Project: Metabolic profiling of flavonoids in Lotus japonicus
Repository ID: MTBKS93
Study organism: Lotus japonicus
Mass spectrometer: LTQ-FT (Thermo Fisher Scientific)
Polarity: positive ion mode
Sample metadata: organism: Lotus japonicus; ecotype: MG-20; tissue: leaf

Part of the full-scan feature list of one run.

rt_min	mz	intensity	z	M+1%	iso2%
29.72	377.1471	1.1e5	1	20	-
29.76	829.2440	2.6e5	1	37	11
29.91	557.2004	1.3e5	1	23	-
29.98	829.2438	4.1e5	1	37	10
30.20	557.2004	1.5e5	1	26	4
30.43	294.2649	4.3e5	1	16	-
30.64	579.1735	1.1e5	1	24	-
30.80	271.1890	4.2e5	-	-	-
30.81	353.1457	5.3e5	1	14	-
30.81	370.1724	3.3e5	1	14	-
30.81	375.1278	3.1e5	1	13	-
30.81	335.1351	2.0e5	1	13	-
30.92	595.1691	1.7e5	1	28	-
30.94	406.2455	2.4e5	1	18	-
30.95	266.2337	2.7e5	1	14	-
30.97	294.2650	4.4e5	-	-	-
30.98	727.2113	1.7e6	1	33	8
30.98	749.1949	1.6e5	-	-	-
31.05	843.2607	1.9e5	1	39	12
31.11	294.2650	5.4e5	1	15	-
31.22	469.3558	1.1e5	-	-	-
31.42	843.2599	2.0e5	1	40	10
31.50	266.2336	2.1e5	1	13	-
31.52	579.1737	1.4e5	1	26	-
31.78	611.1637	1.3e5	1	31	5
31.85	266.2336	2.3e5	-	-	-
31.86	252.2179	1.1e5	-	-	-
31.89	799.2333	2.0e5	1	36	9
32.13	757.2224	1.4e5	1	35	9
32.38	294.2649	4.8e5	1	16	-
32.49	271.1889	4.5e5	-	-	-
32.74	266.2336	2.2e5	-	-	-
32.85	1123.6861	1.1e5	-	-	-
32.95	462.1631	1.7e5	1	17	-
32.95	467.1185	1.2e5	1	23	-
32.96	475.1472	1.2e5	1	20	-
32.98	445.1362	6.9e5	1	20	2
32.98	271.1891	4.9e5	-	-	-
33.01	294.2652	4.7e5	1	16	-
33.02	595.1465	1.2e5	1	34	4
33.04	1189.3380	3.7e5	1	57	20
33.05	595.1682	8.2e6	1	30	6
33.05	297.5846	3.8e5	2	21	-
33.05	297.5863	2.5e5	2	32	-
33.05	298.0868	1.1e5	-	-	-
33.07	271.1892	4.6e5	-	-	-
33.12	617.1517	3.8e5	1	28	5
33.13	271.1891	4.9e5	1	11	-
33.19	271.1889	5.3e5	1	12	-
33.29	589.1945	1.3e5	1	32	-
33.32	266.2336	2.2e5	-	-	-
33.34	294.2650	4.6e5	-	-	-
33.49	1123.6860	1.2e5	1	67	-
33.62	810.9209	1.5e5	-	-	-
33.65	266.2336	2.2e5	-	-	-
33.76	617.1517	3.5e5	-	-	-
33.77	614.1435	1.0e5	2	59	-
33.80	595.1462	1.1e5	1	48	-
33.84	595.1680	9.3e6	1	30	6
33.84	294.2652	4.5e5	-	-	-
33.84	297.5845	4.4e5	2	21	-
33.84	298.0867	1.2e5	-	-	-
33.85	1189.3378	3.5e5	1	59	23
33.85	297.5862	2.8e5	2	34	-
33.85	266.2338	2.3e5	-	-	-
33.96	271.1891	5.2e5	1	13	-
34.14	266.2336	2.3e5	-	-	-
34.18	294.2650	4.1e5	-	-	-
34.22	321.1458	1.1e5	1	16	-
34.29	295.0936	1.6e5	1	14	-
34.46	294.2649	4.4e5	-	-	-
34.52	741.2274	3.5e5	1	34	8
34.55	266.2336	2.4e5	-	-	-
34.60	271.1889	5.3e5	1	11	-
34.66	271.1890	5.6e5	1	13	1
34.66	587.1404	2.3e5	1	26	3
34.66	565.1443	1.3e5	1	35	-
34.70	565.1573	2.9e6	1	29	4
34.70	1129.3137	1.2e5	1	53	21
34.70	282.5792	1.1e5	2	21	-
34.79	271.1889	5.4e5	-	-	-
34.91	266.2336	2.6e5	1	16	-
34.91	769.2805	1.7e5	1	31	8
34.91	786.3071	1.2e5	1	34	9
34.91	751.2697	1.2e5	1	33	9
34.94	294.2650	4.6e5	1	15	-
34.96	539.2360	1.1e5	1	26	-
35.10	297.0979	7.0e5	1	14	2
35.10	741.2273	5.7e5	1	33	9
35.10	294.2650	3.9e5	-	-	-
35.14	266.2336	2.4e5	-	-	-
35.24	266.2336	2.5e5	1	13	-
35.27	565.1579	2.1e5	1	26	5
35.38	294.2650	4.2e5	1	15	-
35.41	599.2001	1.2e5	1	28	-
35.47	810.4198	1.9e5	1	38	-
35.49	294.2650	4.4e5	1	15	-
35.53	271.1889	5.5e5	1	13	-
35.56	681.1690	1.7e6	1	32	6
35.58	266.2336	2.5e5	1	13	-
35.58	703.1522	1.6e5	1	31	6
35.80	271.1889	5.3e5	-	-	-
35.80	294.2649	4.6e5	-	-	-
35.81	266.2336	2.3e5	1	16	-
35.85	321.1094	1.7e5	1	15	-
35.94	827.2648	1.7e5	1	42	12
36.11	1123.6868	1.2e5	-	-	-
36.11	610.2873	1.1e5	-	-	-
36.23	266.2336	2.5e5	-	-	-
36.25	271.1891	4.7e5	-	-	-
36.25	294.2651	4.4e5	-	-	-
36.28	327.1045	1.1e5	1	15	29
36.29	497.2020	3.6e5	1	22	-
36.29	475.2199	3.0e5	1	22	-
36.29	266.2337	2.5e5	1	13	-
36.31	327.1087	2.0e6	1	16	2
36.31	492.2465	5.9e5	1	25	2
36.31	645.1831	1.5e5	-	-	-
36.31	823.3059	1.3e5	1	36	11
36.39	266.2337	2.3e5	-	-	-
36.42	319.0802	1.3e5	1	15	-
36.43	297.0980	4.5e5	1	14	-
36.60	294.2652	4.3e5	1	16	-
36.62	271.1890	6.8e5	1	13	-
36.64	1158.3524	3.5e5	-	-	-
36.65	579.1731	1.0e7	1	29	6
36.65	289.5886	2.9e5	2	45	-
36.67	289.5870	4.8e5	2	27	-
36.67	266.2337	2.8e5	1	15	-
36.68	725.2351	1.8e5	1	31	-
36.76	1157.3488	5.8e5	-	-	-
36.76	1159.3563	1.3e5	-	-	-
36.78	294.2652	4.5e5	-	-	-
36.78	252.2181	1.1e5	-	-	-
36.80	271.1890	6.7e5	1	13	-
36.85	601.1568	1.3e5	1	27	-
37.05	294.2650	4.5e5	-	-	-
37.10	266.2337	2.5e5	-	-	-
37.10	810.9212	1.7e5	1	15	-
37.15	294.2650	4.4e5	-	-	-
37.38	1123.6866	1.5e5	1	69	26
37.58	675.1935	1.6e5	1	28	6
37.60	327.1087	1.0e6	1	16	2
37.60	349.0909	1.3e5	1	16	-
37.69	841.2801	1.5e6	1	41	11
37.69	863.2638	2.3e5	1	40	10
37.78	271.1890	5.6e5	1	14	-
37.78	266.2336	2.5e5	-	-	-
37.80	294.2650	4.2e5	-	-	-
37.96	294.2649	4.0e5	-	-	-
38.01	266.2335	2.3e5	-	-	-
38.08	469.3559	1.1e5	1	33	-
38.10	810.4197	2.2e5	1	35	-
38.13	266.2336	2.5e5	-	-	-
38.27	294.2649	4.0e5	1	16	-
38.64	635.2582	1.5e5	1	31	4
38.72	580.1007	1.2e5	2	61	-
38.74	667.3009	6.9e5	1	35	6
38.74	583.1092	1.2e5	1	27	-
38.75	294.2651	3.6e5	1	17	-
38.75	720.1312	1.5e5	2	78	-
38.80	589.1950	4.4e5	1	30	5
38.80	624.2324	1.3e5	1	31	7
38.88	519.2096	9.1e5	1	23	2
38.89	536.2366	3.1e5	1	23	-
38.89	541.1921	2.7e5	1	23	-
38.95	266.2336	2.7e5	-	-	-
39.05	473.2040	1.3e5	1	25	-
39.08	373.2238	1.1e5	1	20	-
39.12	294.2651	3.2e5	-	-	-
39.12	580.1006	1.3e5	2	59	-
39.14	578.1535	5.2e5	1	25	3
39.14	583.1090	2.8e5	1	28	-
39.14	858.2151	2.1e5	1	38	10
39.14	623.0411	1.5e5	1	27	59
39.14	720.1313	1.2e5	2	70	-
39.16	863.1707	1.2e5	1	40	12
39.19	266.2337	2.5e5	-	-	-
39.20	294.2651	3.4e5	1	16	-
39.20	947.3631	1.4e5	1	46	13
39.22	667.3011	3.6e5	1	35	6
39.39	271.1889	6.3e5	-	-	-
39.51	711.2748	1.3e5	1	36	7
39.53	729.2855	2.1e5	1	28	6
39.53	746.3121	1.2e5	1	35	-
39.53	751.2675	1.1e5	1	31	-
39.55	294.2650	4.7e5	1	15	-
39.58	667.3010	3.1e5	1	35	5
39.58	266.2336	2.9e5	-	-	-
39.84	266.2336	2.6e5	-	-	-
39.90	294.2649	4.1e5	1	17	-
39.95	388.1618	1.4e5	1	17	-
40.10	997.3187	1.5e5	1	53	14
40.31	533.1314	1.3e5	1	23	-
40.73	294.2649	4.0e5	-	-	-
40.82	294.2649	4.4e5	1	15	-
41.01	266.2336	2.4e5	-	-	-
41.06	667.3005	3.6e5	1	35	6
41.20	294.2649	4.2e5	1	14	-
41.26	519.2094	4.3e5	1	24	2
